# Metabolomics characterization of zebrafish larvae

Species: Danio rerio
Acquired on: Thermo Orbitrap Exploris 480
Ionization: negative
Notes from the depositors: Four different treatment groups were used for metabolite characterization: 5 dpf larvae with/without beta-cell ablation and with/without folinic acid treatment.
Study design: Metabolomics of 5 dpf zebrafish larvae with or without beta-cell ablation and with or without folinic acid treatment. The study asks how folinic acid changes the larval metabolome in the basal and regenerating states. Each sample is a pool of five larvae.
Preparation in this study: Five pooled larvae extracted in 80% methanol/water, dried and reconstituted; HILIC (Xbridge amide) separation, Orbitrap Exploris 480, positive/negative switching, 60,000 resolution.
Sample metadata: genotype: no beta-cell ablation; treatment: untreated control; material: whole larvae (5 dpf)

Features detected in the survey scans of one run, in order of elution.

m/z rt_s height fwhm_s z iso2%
134.047 114 1.1e5 6 - -
172.007 114 1.0e5 4 - -
419.303 115 2.7e5 6 - -
266.024 115 2.6e5 6 - -
146.908 115 1.9e5 17 - -
416.284 115 1.8e5 6 - -
378.174 115 1.6e5 7 - -
155.906 115 1.0e5 6 - -
164.895 115 9.0e4 22 - -
339.127 115 6.6e4 7 - -
376.253 116 6.5e5 6 1 -
390.268 116 4.4e5 6 1 -
511.274 116 3.5e5 6 1 -
499.310 116 1.9e5 7 - -
428.963 116 1.5e5 3 - -
396.185 116 1.3e5 5 - -
148.907 116 1.1e5 12 - -
321.220 116 1.0e5 6 - -
330.163 116 8.7e4 5 - -
88.004 116 5.3e5 19 - -
382.206 116 5.1e5 6 1 -
380.190 116 3.1e5 6 - -
158.901 116 2.5e5 6 - -
374.237 116 2.3e5 6 - -
410.238 116 1.8e5 6 1 -
524.305 116 1.2e5 6 - -
406.206 116 1.1e5 6 - -
241.054 116 1.1e5 5 - -
394.206 116 9.5e4 5 - -
352.136 117 6.4e5 5 1 47
323.150 117 5.0e5 5 1 -
253.112 117 4.0e5 5 - -
180.879 117 3.9e5 8 - -
509.259 117 3.6e5 6 1 -
352.158 117 3.5e5 7 1 -
384.222 117 2.1e5 6 - -
323.187 117 2.1e5 5 - -
394.170 117 2.0e5 7 - -
418.263 117 1.8e5 5 - -
392.154 117 1.8e5 5 - -
249.153 117 1.2e5 4 - -
211.054 117 1.2e5 10 - -
277.181 117 1.1e5 5 - -
444.314 117 7.4e4 8 - -
368.154 117 6.6e4 8 - -
269.131 118 6.6e5 5 1 -
213.964 118 3.2e5 6 - -
428.248 118 2.0e5 7 - -
342.138 118 1.9e5 6 - -
434.294 118 1.9e5 6 - -
227.038 118 1.9e5 6 - -
366.138 118 1.8e5 6 - -
351.220 118 9.2e4 3 - -
770.532 118 8.0e4 9 - -
368.190 118 7.5e4 6 - -
340.122 118 6.1e5 6 1 -
302.034 118 4.9e5 6 1 -
513.289 118 3.2e5 10 1 -
450.232 118 3.1e5 5 1 -
279.160 118 2.7e5 7 - -
390.232 118 2.7e5 9 - -
452.247 118 1.9e5 4 - -
432.279 118 1.5e5 7 - -
795.544 118 1.3e5 7 - -
338.143 118 1.0e5 6 - -
350.176 118 8.8e4 8 - -
370.206 118 8.4e4 4 - -
653.387 118 8.1e4 3 - -
372.221 118 7.7e4 6 - -
369.174 118 7.7e4 9 - -
454.227 119 4.6e5 5 1 -
316.159 119 2.8e5 8 - -
349.061 119 2.8e5 6 - -
490.297 119 1.3e5 6 - -
80.002 119 1.3e5 45 - -
378.101 119 1.2e5 7 - -
285.207 119 7.9e4 5 - -
625.356 119 6.4e4 4 - -
404.248 120 2.2e5 8 - -
769.530 120 1.9e5 8 - -
211.134 120 1.8e5 8 - -
255.124 120 1.4e5 6 - -
239.096 120 1.0e5 4 - -
402.232 120 9.6e4 11 - -
147.019 120 7.7e4 19 - -
580.268 120 6.9e4 4 - -
326.143 120 6.2e5 6 1 -
424.216 120 5.0e5 7 1 -
227.830 120 2.7e5 7 - -
314.142 120 2.6e5 3 - -
257.176 120 2.2e5 6 - -
247.810 120 2.0e5 6 - -
426.232 120 1.7e5 6 - -
337.740 120 1.4e5 4 - -
224.836 120 1.2e5 8 - -
379.155 120 1.1e5 6 - -
360.128 120 1.1e5 6 - -
411.181 120 9.2e4 4 - -
85.004 121 7.3e5 27 - -
316.123 121 7.1e5 8 1 -
314.107 121 5.6e5 6 1 -
355.159 121 4.7e5 7 - -
213.012 121 4.1e5 7 2 -
249.032 121 3.6e5 6 - -
362.201 121 3.2e5 10 1 -
406.263 121 3.2e5 6 1 -
398.201 121 2.3e5 7 - -
277.145 121 1.0e5 11 - -
245.804 121 9.1e4 6 - -
193.091 121 9.1e4 4 - -
249.808 121 9.0e4 8 - -
269.049 121 8.7e4 5 - -
643.089 121 8.3e4 10 - -
392.084 121 8.0e4 9 - -
328.123 121 7.5e4 6 - -
268.040 121 7.4e4 5 - -
261.008 121 7.2e4 3 - -
443.644 121 6.9e4 6 - -
371.189 121 6.4e4 6 - -
422.200 122 1.1e5 8 - -
375.564 122 1.1e5 5 - -
126.030 122 9.0e4 4 - -
297.138 122 9.0e4 8 - -
357.174 123 7.0e5 6 1 -
213.023 123 3.7e5 6 - -
426.195 123 1.7e5 6 - -
339.145 123 9.7e4 8 - -
327.218 123 8.8e4 4 - -
228.829 123 7.0e4 8 - -
288.128 123 5.5e5 8 1 -
376.566 123 5.4e5 6 - -
376.216 123 4.4e5 9 1 -
392.248 123 3.5e5 6 1 -
325.166 123 3.4e5 6 1 -
318.737 123 3.3e5 12 - -
230.013 123 3.0e5 4 - -
376.065 123 2.5e5 6 - -
416.175 123 1.6e5 6 - -
313.239 123 1.3e5 8 - -
79.956 123 1.1e5 17 - -
295.122 123 1.0e5 6 - -
94.005 123 8.1e4 22 - -
590.388 123 7.8e4 6 - -
185.118 123 6.9e4 8 - -
211.098 123 6.7e4 6 - -
378.232 124 7.0e5 6 1 -
374.201 124 2.9e5 8 1 -
312.091 124 2.6e5 6 - -
468.242 124 1.9e5 8 1 -
349.939 124 1.8e5 6 - -
298.112 124 1.5e5 8 - -
361.588 124 1.0e5 8 - -
299.187 124 9.6e4 6 - -
181.992 124 8.9e4 8 - -
346.910 124 7.9e4 5 - -
229.145 124 7.4e4 6 - -
501.288 124 6.8e4 4 - -
302.107 125 5.7e5 6 1 -
104.025 125 5.0e5 46 - -
273.186 125 4.7e5 6 1 -
272.096 125 4.5e5 6 1 -
314.939 125 3.5e5 6 1 -
370.169 125 3.1e5 9 1 -
102.010 125 2.7e5 17 - -
271.101 125 2.0e5 6 - -
284.096 125 1.6e5 8 - -
126.031 125 1.6e5 6 - -
374.037 125 1.3e5 4 - -
498.006 125 1.2e5 3 - -
216.011 125 1.0e5 8 - -
373.188 125 1.0e5 7 - -
283.155 125 8.9e4 9 - -
412.180 125 8.7e4 8 - -
434.257 125 7.3e4 6 - -
160.935 125 6.4e4 10 - -
316.739 125 6.5e5 13 - -
362.090 125 2.7e5 8 - -
343.086 126 4.2e5 5 1 -
324.128 126 9.6e4 7 - -
149.994 126 8.3e4 10 - -
364.216 127 6.7e5 6 1 -
231.549 127 5.5e5 5 2 -
449.150 127 5.2e5 5 1 -
372.185 127 5.2e5 8 - -
137.024 127 4.5e5 6 - -
195.139 127 3.3e5 4 - -
442.227 127 2.9e5 10 1 -
255.033 127 1.9e5 6 - -
326.122 127 1.8e5 6 - -
446.258 127 1.2e5 6 - -
230.578 127 1.0e5 9 - -
241.087 127 1.0e5 8 - -
115.076 127 8.8e4 6 - -
77.015 127 8.6e4 15 - -
464.105 127 8.1e4 6 - -
162.023 127 7.0e4 12 - -
470.221 127 6.6e4 5 - -
233.155 127 6.4e5 5 1 -
254.982 127 6.3e5 8 - -
341.160 127 3.5e5 4 1 -
527.268 127 3.4e5 6 1 -
256.028 127 2.5e5 6 - -
159.066 127 2.5e5 6 - -
362.106 127 2.0e5 4 - -
474.216 127 1.9e5 6 - -
423.221 127 1.8e5 6 - -
260.096 127 1.8e5 8 - -
236.078 127 1.6e5 5 - -
270.081 127 1.3e5 9 - -
189.165 127 9.5e4 5 - -
283.243 127 7.0e4 4 - -
185.022 127 6.5e4 8 - -
224.541 128 3.6e5 6 - -
153.992 128 2.4e5 47 - -
360.185 128 1.6e5 7 - -
332.154 128 1.1e5 12 - -
251.093 128 1.0e5 10 - -
244.970 128 9.0e4 6 - -
139.007 128 7.3e4 3 - -
303.233 129 5.2e5 7 1 -
275.165 129 4.9e5 6 1 -
277.217 129 4.7e5 6 1 -
296.096 129 2.8e5 6 - -
271.155 129 2.7e5 6 - -
346.133 129 1.9e5 9 - -
223.134 129 1.9e5 4 - -
315.233 129 1.9e5 7 - -
239.108 129 1.5e5 3 - -
263.165 129 1.1e5 11 - -
251.202 129 1.1e5 3 - -
201.113 129 9.4e4 6 - -
248.060 129 8.7e4 8 - -
96.970 129 7.9e4 11 - -
364.053 129 7.6e4 5 - -
79.030 130 5.3e5 29 - -
298.248 130 4.0e5 6 - -
271.933 130 3.8e5 5 - -
223.570 130 1.9e5 7 - -
368.130 130 1.5e5 6 - -
275.202 130 1.5e5 6 - -
420.242 130 1.4e5 9 - -
251.165 130 1.2e5 12 - -
225.186 130 1.1e5 8 - -
172.958 130 9.1e4 15 - -
228.993 130 8.7e4 4 - -
207.103 130 2.4e5 6 - -
329.142 130 2.2e5 8 - -
525.253 130 1.9e5 6 - -
345.022 130 1.8e5 4 - -
367.004 130 1.2e5 4 - -
243.197 130 9.7e4 12 - -
414.123 130 8.9e4 4 - -
163.113 130 7.5e4 6 - -
136.892 131 4.6e5 17 - -
283.228 131 2.9e5 6 - -
294.081 131 2.5e5 6 - -
79.958 131 1.9e5 6 - -
459.296 131 1.8e5 8 - -
295.134 131 1.6e5 5 - -
348.148 131 1.6e5 6 - -
132.900 131 1.4e5 5 - -
358.169 131 1.3e5 7 - -
226.801 131 1.1e5 8 - -
286.112 131 1.0e5 6 - -
290.107 131 9.5e4 6 - -
201.150 131 7.8e4 6 - -
83.025 131 6.5e4 15 - -
295.228 132 6.0e5 7 1 -
591.390 132 5.5e5 6 1 -
213.186 132 3.3e5 4 - -
265.181 132 3.0e5 7 - -
249.186 132 2.5e5 5 - -
193.160 132 2.2e5 4 - -
311.259 132 2.1e5 7 - -
322.239 132 1.8e5 8 - -
325.238 132 1.8e5 6 - -
254.221 132 1.6e5 6 - -
355.264 132 1.5e5 5 - -
173.007 132 1.3e5 6 - -
778.420 132 1.2e5 5 - -
442.190 132 1.2e5 4 - -
134.047 132 9.5e4 15 - -
239.202 132 8.9e4 6 - -
339.290 132 8.9e4 8 - -
197.155 132 6.4e4 10 - -
189.052 132 6.6e5 6 - -
241.217 132 6.0e5 8 - -
220.147 132 5.8e5 4 - -
299.259 132 5.7e5 6 1 -
313.181 132 5.7e5 4 1 -
270.207 132 5.0e5 6 1 -
431.265 132 4.6e5 6 - -
445.281 132 4.3e5 6 1 -
246.081 132 3.9e5 4 - -
587.359 132 3.7e5 3 - -
351.221 132 3.6e5 6 1 -
305.249 132 3.5e5 7 - -
193.123 132 2.9e5 5 - -
357.149 132 2.9e5 5 - -
389.068 132 2.9e5 5 - -
207.139 132 2.9e5 7 - -
327.254 132 2.7e5 5 - -
389.091 132 2.4e5 3 - -
267.233 132 2.3e5 8 - -
267.197 132 2.2e5 6 - -
365.269 132 2.2e5 4 - -
306.138 132 2.1e5 8 - -
257.176 132 1.9e5 6 - -
392.211 132 1.7e5 8 - -
281.212 132 1.6e5 8 - -
307.954 132 1.4e5 5 - -
438.195 132 1.4e5 8 - -
331.150 132 1.4e5 3 - -
271.191 132 1.3e5 9 - -
361.164 132 1.3e5 3 - -
323.222 132 1.2e5 5 - -
309.207 132 1.2e5 6 - -
406.227 132 1.2e5 16 - -
180.034 132 1.2e5 4 - -
246.008 132 1.1e5 3 - -
258.153 132 1.1e5 6 - -
778.514 132 1.0e5 6 - -
429.249 132 1.0e5 10 - -
348.021 132 1.0e5 6 - -
389.162 132 9.7e4 8 - -
545.315 132 9.0e4 4 - -
73.295 132 8.6e4 3 - -
240.871 132 8.0e4 16 - -
216.854 132 7.6e4 17 - -
260.060 133 6.5e5 5 - -
225.150 133 3.2e5 10 - -
164.074 133 3.0e5 8 - -
370.133 133 2.8e5 5 - -
227.129 133 2.8e5 6 - -
388.156 133 1.9e5 5 - -
350.161 133 1.6e5 4 - -
309.041 133 1.4e5 5 - -
485.068 133 1.3e5 5 - -
154.471 133 1.3e5 6 - -
100.934 133 1.2e5 12 - -
288.055 133 9.6e4 10 - -
144.923 133 8.8e4 13 - -
244.138 134 2.9e5 6 - -
519.202 134 1.4e5 3 - -
383.280 134 1.4e5 6 - -
666.086 134 1.4e5 69 - -
209.097 134 1.1e5 5 - -
484.238 134 1.0e5 10 - -
331.192 134 7.6e4 4 - -
267.091 134 4.9e5 5 - -
88.004 134 4.8e5 25 - -
236.096 134 3.4e5 7 - -
264.091 134 2.6e5 5 - -
215.165 134 1.9e5 5 - -
253.181 134 1.4e5 5 - -
403.066 134 1.3e5 6 - -
215.129 134 9.4e4 4 - -
285.126 134 9.3e4 7 - -
277.145 134 8.5e4 5 - -
248.060 134 8.4e4 7 - -
183.139 134 7.4e4 6 - -
793.503 134 6.7e4 5 - -
420.251 135 6.9e5 7 1 -
271.228 135 6.4e5 5 1 -
545.279 135 5.4e5 6 1 -
291.160 135 4.7e5 7 - -
256.065 135 2.5e5 6 - -
301.239 135 2.4e5 7 - -
295.155 135 2.4e5 11 - -
281.176 135 2.3e5 11 - -
630.485 135 1.6e5 4 - -
432.268 135 1.2e5 8 - -
399.006 135 1.1e5 7 - -
164.035 135 1.0e5 3 - -
235.170 135 9.4e4 15 - -
257.155 135 9.0e4 4 - -
366.156 135 8.9e4 4 - -
443.265 135 8.3e4 6 - -
377.236 135 8.1e4 16 - -
289.181 135 7.3e4 5 - -
304.122 135 7.1e4 16 - -
226.153 135 6.6e4 5 - -
555.273 136 6.7e5 6 1 -
323.186 136 3.9e5 6 - -
293.049 136 3.5e5 5 - -
434.266 136 3.2e5 4 - -
197.097 136 3.0e5 3 - -
307.192 136 2.7e5 7 - -
440.211 136 2.5e5 7 - -
115.004 136 2.3e5 7 - -
221.082 136 2.2e5 5 - -
185.155 136 2.1e5 8 - -
317.212 136 2.0e5 9 - -
267.160 136 1.9e5 12 - -
668.401 136 1.8e5 4 - -
321.063 136 1.7e5 5 - -
255.103 136 1.7e5 7 - -
359.165 136 1.6e5 5 - -
177.092 136 1.5e5 5 - -
339.181 136 1.4e5 5 - -
